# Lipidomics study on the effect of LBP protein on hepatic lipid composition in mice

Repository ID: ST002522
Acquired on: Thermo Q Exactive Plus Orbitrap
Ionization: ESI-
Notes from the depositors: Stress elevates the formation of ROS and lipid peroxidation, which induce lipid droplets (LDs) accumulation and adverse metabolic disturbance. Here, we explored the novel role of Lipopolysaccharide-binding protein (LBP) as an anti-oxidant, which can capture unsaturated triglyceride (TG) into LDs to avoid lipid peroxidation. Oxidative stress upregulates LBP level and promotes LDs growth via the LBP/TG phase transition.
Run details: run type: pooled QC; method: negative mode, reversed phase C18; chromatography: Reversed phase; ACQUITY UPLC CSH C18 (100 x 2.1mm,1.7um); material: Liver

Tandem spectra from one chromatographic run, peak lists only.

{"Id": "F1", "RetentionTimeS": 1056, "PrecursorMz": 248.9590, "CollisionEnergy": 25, "mz": [112.9838,154.9720,229.7928], "intensity": [100,11,3]}

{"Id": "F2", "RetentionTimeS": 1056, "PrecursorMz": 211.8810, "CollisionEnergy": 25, "mz": [126.9032,211.8808], "intensity": [100,22]}

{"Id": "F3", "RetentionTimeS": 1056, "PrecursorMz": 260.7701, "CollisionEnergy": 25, "mz": [126.9032,260.7700,187.0958,125.0956], "intensity": [100,66,24,9]}

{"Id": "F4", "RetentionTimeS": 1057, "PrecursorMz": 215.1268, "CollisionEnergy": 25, "mz": [215.0079,215.0572,214.9594,215.0468], "intensity": [100,1,1,1]}

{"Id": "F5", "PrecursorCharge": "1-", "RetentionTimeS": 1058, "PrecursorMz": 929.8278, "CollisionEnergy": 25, "mz": [561.4852,929.8290,543.4750,499.4866,560.4728,302.0361,262.7969,493.2208,107.9654,732.3262,268.1245,265.8815], "intensity": [100,61,36,14,6,6,6,5,5,5,5,4]}

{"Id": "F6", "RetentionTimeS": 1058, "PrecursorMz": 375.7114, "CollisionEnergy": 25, "mz": [375.7113,229.1856,101.9638,216.8382], "intensity": [100,21,10,8]}

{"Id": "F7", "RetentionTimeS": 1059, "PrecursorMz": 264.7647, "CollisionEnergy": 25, "mz": [126.9032,264.7646,96.9584,180.0310], "intensity": [100,73,14,4]}

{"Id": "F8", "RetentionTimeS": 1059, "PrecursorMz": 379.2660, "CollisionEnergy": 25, "mz": [174.9545,228.4827,242.9413,301.5396,371.5963,98.2667,128.5576,95.4070], "intensity": [100,16,14,13,10,9,9,7]}

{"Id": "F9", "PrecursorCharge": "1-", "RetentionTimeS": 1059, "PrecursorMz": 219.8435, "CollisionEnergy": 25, "mz": [219.8436,160.8400,129.8652,161.8557,168.0439], "intensity": [100,11,3,2,2]}

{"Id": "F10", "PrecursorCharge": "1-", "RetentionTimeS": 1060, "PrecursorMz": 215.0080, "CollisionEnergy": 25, "mz": [215.0079,214.9582], "intensity": [100,1]}

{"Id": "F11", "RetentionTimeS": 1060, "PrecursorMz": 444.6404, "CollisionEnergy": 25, "mz": [126.9032], "intensity": [100]}

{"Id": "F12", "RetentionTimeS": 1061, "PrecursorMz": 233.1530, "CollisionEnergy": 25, "mz": [233.1528,159.0643,188.9403,164.9252,97.0640,116.9190,176.9410,100.9240,187.9328,99.9241,144.9505,117.9269,136.9300,154.0666], "intensity": [100,27,14,13,11,9,7,6,6,4,4,3,3,3]}

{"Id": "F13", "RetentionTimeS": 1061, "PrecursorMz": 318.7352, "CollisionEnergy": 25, "mz": [318.7350,99.6598,87.6589,301.5225,104.4492,78.6752,102.5700,90.2716], "intensity": [100,4,4,4,4,4,4,3]}

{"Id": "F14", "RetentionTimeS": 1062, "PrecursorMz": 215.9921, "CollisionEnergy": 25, "mz": [215.9914,144.0072,157.8611,125.8712], "intensity": [100,2,2,2]}

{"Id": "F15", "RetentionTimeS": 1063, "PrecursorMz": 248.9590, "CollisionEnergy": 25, "mz": [112.9838,154.9717], "intensity": [100,13]}

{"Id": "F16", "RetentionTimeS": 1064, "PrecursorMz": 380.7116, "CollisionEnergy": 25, "mz": [126.9032,380.7115], "intensity": [100,67]}

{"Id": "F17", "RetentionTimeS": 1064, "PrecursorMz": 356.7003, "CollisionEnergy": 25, "mz": [356.7001,126.9032], "intensity": [100,81]}

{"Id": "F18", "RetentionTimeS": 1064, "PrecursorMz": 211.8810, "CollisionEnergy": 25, "mz": [126.9032,211.8808], "intensity": [100,22]}

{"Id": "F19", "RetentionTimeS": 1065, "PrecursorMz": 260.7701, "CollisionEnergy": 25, "mz": [126.9032,260.7701,187.0954,125.0956], "intensity": [100,76,16,8]}

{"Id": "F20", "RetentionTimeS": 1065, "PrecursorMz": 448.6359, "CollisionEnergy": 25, "mz": [448.6361,126.9032,245.2088,192.1600], "intensity": [100,34,1,1]}

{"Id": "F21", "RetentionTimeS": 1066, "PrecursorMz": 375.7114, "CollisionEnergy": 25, "mz": [375.7107,231.0987,183.9117,345.3879], "intensity": [100,12,10,9]}

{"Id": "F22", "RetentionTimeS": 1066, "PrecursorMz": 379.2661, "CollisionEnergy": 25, "mz": [174.9546,228.5780,328.5685,75.5693,78.6647], "intensity": [100,19,10,10,10]}

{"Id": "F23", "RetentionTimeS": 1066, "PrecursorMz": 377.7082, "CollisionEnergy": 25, "mz": [377.7073,227.3897,301.5346,168.0429,96.5145,231.4375,109.8262,196.2431,300.6458,81.8083,113.5576,85.4902], "intensity": [100,23,21,16,14,13,13,12,12,10,10,10]}

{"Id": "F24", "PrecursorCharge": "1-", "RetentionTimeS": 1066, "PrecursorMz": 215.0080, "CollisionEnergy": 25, "mz": [215.0079,214.9583], "intensity": [100,1]}

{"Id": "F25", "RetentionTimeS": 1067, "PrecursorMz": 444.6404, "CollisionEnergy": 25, "mz": [126.9032], "intensity": [100]}

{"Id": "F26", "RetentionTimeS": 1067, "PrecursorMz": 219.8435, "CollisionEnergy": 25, "mz": [219.8436,160.8404,161.8558,166.1891], "intensity": [100,12,4,2]}

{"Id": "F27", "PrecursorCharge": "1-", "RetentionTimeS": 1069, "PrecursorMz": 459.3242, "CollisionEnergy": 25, "mz": [459.3239,265.1450,231.2865,356.5741,121.7011,105.5494], "intensity": [100,7,6,4,4,4]}

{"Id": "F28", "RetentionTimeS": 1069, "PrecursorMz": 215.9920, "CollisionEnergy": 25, "mz": [215.9921,157.8613,125.8714,144.0070], "intensity": [100,3,2,2]}

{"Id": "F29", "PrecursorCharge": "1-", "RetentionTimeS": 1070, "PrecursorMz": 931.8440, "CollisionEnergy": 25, "mz": [563.5012,931.8449,545.4886,562.4891,216.9067,106.9388], "intensity": [100,71,36,10,7,7]}

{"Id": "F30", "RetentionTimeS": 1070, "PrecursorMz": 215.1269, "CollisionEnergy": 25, "mz": [215.0079,215.0575,215.0468,214.9691], "intensity": [100,1,1,1]}

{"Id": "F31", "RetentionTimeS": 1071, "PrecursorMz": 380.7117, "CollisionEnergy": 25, "mz": [126.9032,380.7114], "intensity": [100,62]}

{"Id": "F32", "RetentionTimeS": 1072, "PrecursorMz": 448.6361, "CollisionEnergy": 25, "mz": [448.6360,126.9032], "intensity": [100,50]}

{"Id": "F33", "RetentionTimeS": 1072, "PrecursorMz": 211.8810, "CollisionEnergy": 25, "mz": [126.9032,211.8806], "intensity": [100,22]}

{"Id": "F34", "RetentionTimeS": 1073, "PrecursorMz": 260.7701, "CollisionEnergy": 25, "mz": [126.9032,260.7701,187.0962,125.0955], "intensity": [100,75,15,6]}

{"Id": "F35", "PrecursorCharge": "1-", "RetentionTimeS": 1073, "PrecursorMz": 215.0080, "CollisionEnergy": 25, "mz": [215.0078,215.0560,214.9581], "intensity": [100,1,1]}

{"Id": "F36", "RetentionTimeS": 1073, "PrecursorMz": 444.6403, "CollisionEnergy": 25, "mz": [126.9032], "intensity": [100]}

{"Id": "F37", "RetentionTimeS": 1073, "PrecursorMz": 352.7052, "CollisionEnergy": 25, "mz": [352.7051,126.9032], "intensity": [100,66]}

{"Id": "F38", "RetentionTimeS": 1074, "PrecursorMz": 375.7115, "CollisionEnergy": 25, "mz": [375.7114,228.5629,156.6660,226.4867], "intensity": [100,11,8,8]}

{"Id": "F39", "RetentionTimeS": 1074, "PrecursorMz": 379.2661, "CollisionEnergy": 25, "mz": [174.9540,98.2732,242.9409,227.4069,301.5263,227.3870,301.5604], "intensity": [100,15,14,13,13,11,10]}

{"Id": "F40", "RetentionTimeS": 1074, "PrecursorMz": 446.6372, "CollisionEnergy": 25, "mz": [446.6371,126.9032], "intensity": [100,51]}

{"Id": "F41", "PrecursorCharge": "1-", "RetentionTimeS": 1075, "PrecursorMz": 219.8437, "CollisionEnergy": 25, "mz": [219.8436,160.8406,129.8656,161.8545,122.1208], "intensity": [100,16,4,2,2]}

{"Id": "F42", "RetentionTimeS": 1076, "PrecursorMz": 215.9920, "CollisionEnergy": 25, "mz": [215.9919,125.8715,157.8613,144.0072], "intensity": [100,3,3,2]}

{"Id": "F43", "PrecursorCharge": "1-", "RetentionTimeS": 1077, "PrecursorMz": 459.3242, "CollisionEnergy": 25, "mz": [459.3240,265.1457,120.9120], "intensity": [100,4,3]}

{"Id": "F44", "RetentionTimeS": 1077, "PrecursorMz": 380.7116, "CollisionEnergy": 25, "mz": [126.9032,380.7113], "intensity": [100,65]}

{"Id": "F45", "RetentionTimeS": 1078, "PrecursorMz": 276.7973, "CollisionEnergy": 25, "mz": [276.7972,126.9032], "intensity": [100,38]}

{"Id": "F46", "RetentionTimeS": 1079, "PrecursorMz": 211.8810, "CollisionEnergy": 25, "mz": [126.9032,211.8806], "intensity": [100,24]}

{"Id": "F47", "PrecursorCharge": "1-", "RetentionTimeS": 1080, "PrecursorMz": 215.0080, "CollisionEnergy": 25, "mz": [215.0078,215.0576,214.9594,214.9689,215.0467], "intensity": [100,1,1,1,1]}

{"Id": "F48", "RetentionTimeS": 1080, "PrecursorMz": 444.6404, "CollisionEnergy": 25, "mz": [444.6402,126.9032], "intensity": [100,51]}

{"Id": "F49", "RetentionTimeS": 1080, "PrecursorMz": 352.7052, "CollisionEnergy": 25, "mz": [352.7050,126.9032], "intensity": [100,62]}

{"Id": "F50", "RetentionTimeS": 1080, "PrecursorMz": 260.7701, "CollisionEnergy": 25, "mz": [126.9032,260.7700,187.0957,125.0954,227.8504], "intensity": [100,84,20,9,5]}

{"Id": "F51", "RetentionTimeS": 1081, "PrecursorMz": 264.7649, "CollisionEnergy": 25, "mz": [126.9032,264.7646,96.9582], "intensity": [100,81,11]}

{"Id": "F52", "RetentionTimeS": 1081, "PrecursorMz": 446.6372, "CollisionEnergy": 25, "mz": [446.6372,126.9032,111.6572,111.6652], "intensity": [100,40,2,1]}

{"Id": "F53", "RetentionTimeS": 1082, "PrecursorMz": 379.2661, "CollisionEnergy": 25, "mz": [174.9545,107.9392,168.0300,257.0615,221.1517], "intensity": [100,14,14,13,13]}

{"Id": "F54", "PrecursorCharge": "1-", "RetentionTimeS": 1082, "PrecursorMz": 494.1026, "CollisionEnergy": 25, "mz": [458.1267,494.1040,456.1301,222.8478,220.8510,133.0979,229.2316,162.0871,107.0635,136.0485], "intensity": [100,84,38,22,14,14,12,11,11,10]}

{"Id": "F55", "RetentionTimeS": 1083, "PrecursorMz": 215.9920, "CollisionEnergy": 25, "mz": [215.9917,125.8714,144.0072,157.8613], "intensity": [100,2,2,2]}

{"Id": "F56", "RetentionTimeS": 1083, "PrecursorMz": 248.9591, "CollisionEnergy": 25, "mz": [112.9838,154.9723], "intensity": [100,8]}

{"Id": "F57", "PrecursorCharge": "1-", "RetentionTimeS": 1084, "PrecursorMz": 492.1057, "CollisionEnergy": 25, "mz": [456.1295,492.1070,220.8523,387.8379], "intensity": [100,41,13,5]}

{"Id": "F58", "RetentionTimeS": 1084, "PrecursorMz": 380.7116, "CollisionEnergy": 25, "mz": [126.9032,380.7115], "intensity": [100,65]}

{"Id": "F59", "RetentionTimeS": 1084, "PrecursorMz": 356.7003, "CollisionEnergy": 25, "mz": [356.7002,126.9032,230.8592,310.9073,168.0422], "intensity": [100,64,2,2,2]}

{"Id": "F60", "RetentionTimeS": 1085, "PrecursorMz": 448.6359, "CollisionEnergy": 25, "mz": [448.6361,126.9033,78.6668,76.4961,151.0997,136.6519,139.6998,110.9305], "intensity": [100,56,2,2,2,2,2,2]}

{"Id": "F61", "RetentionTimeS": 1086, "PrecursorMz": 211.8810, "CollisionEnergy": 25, "mz": [126.9032,211.8808], "intensity": [100,25]}

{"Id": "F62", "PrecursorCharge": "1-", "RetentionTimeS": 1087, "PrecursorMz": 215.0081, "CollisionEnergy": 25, "mz": [215.0079,215.0569,215.0468], "intensity": [100,1,1]}

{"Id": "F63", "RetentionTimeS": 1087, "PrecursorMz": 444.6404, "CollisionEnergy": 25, "mz": [444.6403,126.9032], "intensity": [100,44]}

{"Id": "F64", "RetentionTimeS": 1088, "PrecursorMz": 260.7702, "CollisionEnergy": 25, "mz": [126.9030,260.7698,187.0952,125.0953,110.9287], "intensity": [100,84,22,10,3]}

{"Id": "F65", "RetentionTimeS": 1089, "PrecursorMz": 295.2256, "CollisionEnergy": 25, "mz": [295.2256,158.9770,197.1883,126.9029,219.0930,229.2532], "intensity": [100,16,7,6,5,5]}

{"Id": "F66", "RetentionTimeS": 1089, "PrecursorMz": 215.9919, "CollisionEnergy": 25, "mz": [215.9917,125.8714,157.8613,144.0072], "intensity": [100,3,3,2]}

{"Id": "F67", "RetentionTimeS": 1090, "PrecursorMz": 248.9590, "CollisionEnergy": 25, "mz": [112.9838,154.9718,115.9187,126.9033,181.0480,99.9240,205.0864,110.9375], "intensity": [100,6,5,5,4,4,3,3]}

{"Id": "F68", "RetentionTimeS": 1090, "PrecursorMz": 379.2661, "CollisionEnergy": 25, "mz": [174.9543,227.4010,301.5524,233.5078,329.7902,157.3963,108.7681], "intensity": [100,37,20,14,13,13,12]}

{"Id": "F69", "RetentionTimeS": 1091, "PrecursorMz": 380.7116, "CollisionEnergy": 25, "mz": [126.9032,380.7115], "intensity": [100,65]}

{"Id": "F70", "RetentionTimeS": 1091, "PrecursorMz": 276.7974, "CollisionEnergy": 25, "mz": [276.7973,126.9032], "intensity": [100,40]}

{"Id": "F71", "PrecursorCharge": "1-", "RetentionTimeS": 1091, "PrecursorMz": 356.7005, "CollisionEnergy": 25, "mz": [356.7004,126.9032], "intensity": [100,72]}

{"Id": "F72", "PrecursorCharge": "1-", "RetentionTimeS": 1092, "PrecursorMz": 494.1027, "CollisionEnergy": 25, "mz": [458.1266,494.1024,456.1276,222.8476,220.8510,229.7639,229.7414,126.9029,111.0452,128.8402], "intensity": [100,59,43,24,9,9,9,8,6,6]}

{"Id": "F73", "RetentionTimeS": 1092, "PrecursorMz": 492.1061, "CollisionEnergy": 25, "mz": [456.1301,492.1032,220.8509,345.6724,205.7822,126.9035], "intensity": [100,42,22,7,6,6]}

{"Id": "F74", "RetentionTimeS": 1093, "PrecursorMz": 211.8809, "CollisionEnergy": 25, "mz": [126.9032,211.8808], "intensity": [100,23]}

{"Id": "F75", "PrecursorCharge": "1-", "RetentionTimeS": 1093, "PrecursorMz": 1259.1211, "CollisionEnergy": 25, "mz": [1259.1277,229.7933,110.9340,412.9272,592.7242,469.1440,917.7452,181.1019], "intensity": [100,20,15,14,12,12,12,12]}

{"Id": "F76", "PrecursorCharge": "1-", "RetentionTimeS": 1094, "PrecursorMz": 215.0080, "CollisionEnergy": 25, "mz": [215.0079,215.0573,215.0470], "intensity": [100,1,1]}

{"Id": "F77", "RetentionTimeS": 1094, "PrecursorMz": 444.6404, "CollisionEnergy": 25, "mz": [126.9032], "intensity": [100]}

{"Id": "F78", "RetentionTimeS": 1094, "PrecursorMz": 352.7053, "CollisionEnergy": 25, "mz": [352.7051,126.9032], "intensity": [100,69]}

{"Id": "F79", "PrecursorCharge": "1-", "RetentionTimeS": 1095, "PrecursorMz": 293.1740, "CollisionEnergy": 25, "mz": [236.1035,221.1530,293.1759,220.1452,126.9035,193.1577,110.9351], "intensity": [100,79,52,19,6,6,4]}

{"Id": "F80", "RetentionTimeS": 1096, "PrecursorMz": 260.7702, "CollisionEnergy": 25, "mz": [126.9032,260.7701,187.0959,125.0952], "intensity": [100,80,26,7]}

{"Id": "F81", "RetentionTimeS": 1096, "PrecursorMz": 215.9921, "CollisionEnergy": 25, "mz": [215.9916,157.8613,125.8715,144.0072], "intensity": [100,3,3,2]}

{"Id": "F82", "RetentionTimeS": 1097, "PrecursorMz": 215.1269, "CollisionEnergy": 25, "mz": [215.0079,214.9583], "intensity": [100,1]}

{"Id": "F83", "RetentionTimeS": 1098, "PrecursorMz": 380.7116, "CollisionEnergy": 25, "mz": [126.9032,380.7116], "intensity": [100,59]}

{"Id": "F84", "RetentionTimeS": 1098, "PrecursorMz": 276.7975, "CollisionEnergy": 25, "mz": [276.7973,126.9032,92.9261], "intensity": [100,39,1]}

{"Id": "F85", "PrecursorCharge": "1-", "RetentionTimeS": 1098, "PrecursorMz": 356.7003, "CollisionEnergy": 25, "mz": [356.7006,126.9031,310.9035,230.8555,110.9293,144.8882], "intensity": [100,70,4,3,3,2]}

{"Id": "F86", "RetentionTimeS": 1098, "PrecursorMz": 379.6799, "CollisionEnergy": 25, "mz": [252.7760,126.9038,174.9542,90.8667], "intensity": [100,9,3,3]}

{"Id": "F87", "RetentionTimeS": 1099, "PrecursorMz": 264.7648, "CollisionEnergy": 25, "mz": [126.9032,264.7649,96.9582,220.8130,110.9269,114.1493,185.8122], "intensity": [100,91,20,5,3,3,3]}

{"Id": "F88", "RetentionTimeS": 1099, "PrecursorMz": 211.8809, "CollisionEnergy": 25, "mz": [126.9031,211.8807], "intensity": [100,23]}

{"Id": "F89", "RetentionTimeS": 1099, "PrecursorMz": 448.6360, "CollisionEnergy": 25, "mz": [448.6357,126.9032,229.7562,199.1287], "intensity": [100,39,3,1]}

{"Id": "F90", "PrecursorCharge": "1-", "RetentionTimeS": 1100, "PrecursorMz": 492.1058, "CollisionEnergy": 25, "mz": [456.1286,492.1052,220.8519,147.9705,113.8399], "intensity": [100,49,23,5,4]}

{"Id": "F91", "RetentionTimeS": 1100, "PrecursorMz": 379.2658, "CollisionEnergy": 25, "mz": [174.9546,252.7744,184.8629,242.9425,174.0726,108.1043], "intensity": [100,19,18,18,16,16]}
